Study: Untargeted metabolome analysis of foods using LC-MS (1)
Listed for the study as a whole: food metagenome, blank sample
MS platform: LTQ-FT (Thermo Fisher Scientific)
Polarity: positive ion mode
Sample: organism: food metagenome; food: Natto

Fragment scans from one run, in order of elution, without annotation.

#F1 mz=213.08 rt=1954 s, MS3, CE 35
{185.0356, 100}  {153.8583, 5}

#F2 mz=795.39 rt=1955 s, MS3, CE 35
{777.3754, 100}  {776.4197, 14}  {767.4099, 30}  {759.3831, 9}  {750.4556, 6}  {749.4924, 17}  {696.4189, 31}  {678.4492, 18}  {666.4396, 16}  {648.4498, 63}  {647.3295, 11}  {620.4059, 33}  {619.7158, 6}  {599.4297, 11}  {569.3425, 6}  {551.4377, 6}  {500.2328, 11}  {482.1771, 8}  {470.2200, 8}  {468.6071, 6}  {452.2599, 8}  {371.1721, 11}

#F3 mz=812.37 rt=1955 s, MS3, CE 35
{795.4781, 100}  {794.5037, 83}  {784.4520, 5}  {777.2911, 9}  {776.4996, 18}  {698.4571, 6}  {694.4911, 4}  {683.4154, 7}  {680.2888, 6}  {666.5076, 5}  {665.5158, 5}  {648.3028, 7}  {637.3005, 5}  {619.4139, 5}  {597.3382, 6}  {581.6568, 6}  {521.2679, 5}

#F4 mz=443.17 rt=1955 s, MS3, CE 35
{425.3183, 16}  {399.1781, 46}  {397.2045, 28}  {374.1783, 41}  {338.4398, 23}  {337.3952, 26}  {312.1871, 64}  {297.1435, 25}  {296.3472, 92}  {250.5508, 32}  {227.1078, 76}  {196.2885, 100}

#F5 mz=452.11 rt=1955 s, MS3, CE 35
{443.8789, 100}  {442.9433, 14}  {430.0427, 24}  {420.0068, 20}  {404.0150, 8}  {317.8720, 57}  {301.8869, 66}  {141.0310, 15}  {129.2074, 15}

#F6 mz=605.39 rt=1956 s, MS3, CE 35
{588.4016, 34}  {587.4576, 16}  {577.3885, 9}  {571.2250, 8}  {570.3388, 21}  {560.2642, 6}  {546.1873, 6}  {533.4675, 100}  {507.3679, 45}  {490.3260, 9}  {441.3543, 15}  {433.3395, 17}  {416.2429, 7}  {405.3502, 11}  {304.2931, 10}  {287.1548, 22}

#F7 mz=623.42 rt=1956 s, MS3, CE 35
{606.3724, 25}  {605.4035, 59}  {589.3514, 30}  {588.3521, 40}  {508.3564, 100}  {507.4463, 14}  {490.3000, 34}  {476.4259, 11}  {473.2653, 16}  {462.3209, 8}  {459.3138, 15}  {445.3915, 7}  {433.2416, 25}  {415.7283, 11}  {405.3638, 9}  {403.2002, 6}  {399.4011, 7}  {304.2617, 22}  {302.2786, 7}  {287.1877, 24}  {262.0834, 8}  {216.9467, 5}

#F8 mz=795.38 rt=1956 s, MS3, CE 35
{778.4332, 15}  {777.3819, 100}  {776.3114, 12}  {767.4747, 27}  {759.3725, 10}  {751.5311, 8}  {750.4927, 18}  {749.4805, 13}  {733.3597, 5}  {696.4412, 28}  {680.4439, 5}  {678.2646, 7}  {666.3563, 14}  {648.3339, 42}  {647.2506, 11}  {620.4051, 28}  {599.4340, 9}  {554.5150, 5}  {551.2016, 8}  {549.1724, 6}  {470.2335, 10}  {371.2477, 6}

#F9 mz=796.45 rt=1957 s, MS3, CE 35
{778.4767, 100}  {768.4963, 34}  {760.4343, 7}  {751.4017, 8}  {750.3591, 9}  {697.4614, 28}  {696.6508, 16}  {680.9694, 7}  {679.2739, 8}  {667.3857, 26}  {649.4173, 47}  {648.2526, 10}  {621.4991, 37}  {620.6733, 10}  {600.2830, 11}  {599.5451, 6}  {582.2948, 6}  {552.3041, 9}  {500.8442, 6}  {471.3284, 12}  {453.2734, 6}  {371.2083, 7}

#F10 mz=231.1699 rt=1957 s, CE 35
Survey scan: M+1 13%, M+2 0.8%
{213.1042, 88}  {202.9774, 8}  {185.0221, 82}  {132.0634, 63}  {71.9341, 100}

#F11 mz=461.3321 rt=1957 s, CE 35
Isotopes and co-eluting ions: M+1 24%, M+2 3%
{452.9682, 74}  {452.1289, 100}  {444.1469, 17}  {443.2340, 50}  {442.4869, 27}  {438.9064, 15}  {432.9038, 12}  {418.2543, 14}  {416.3582, 13}  {376.2021, 13}  {356.3696, 10}  {344.0810, 10}  {341.9891, 11}  {330.2221, 12}  {314.0499, 24}  {312.9870, 27}  {248.9727, 12}  {248.1708, 32}  {247.1315, 51}  {245.2165, 14}  {228.9820, 15}  {215.1141, 12}

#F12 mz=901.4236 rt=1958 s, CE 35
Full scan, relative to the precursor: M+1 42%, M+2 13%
{884.5305, 4}  {883.3785, 18}  {812.3928, 42}  {795.3615, 100}  {794.4046, 40}  {787.5491, 4}  {777.4753, 8}  {713.3946, 21}  {696.3938, 15}  {695.3657, 21}  {517.3476, 5}  {385.2457, 14}
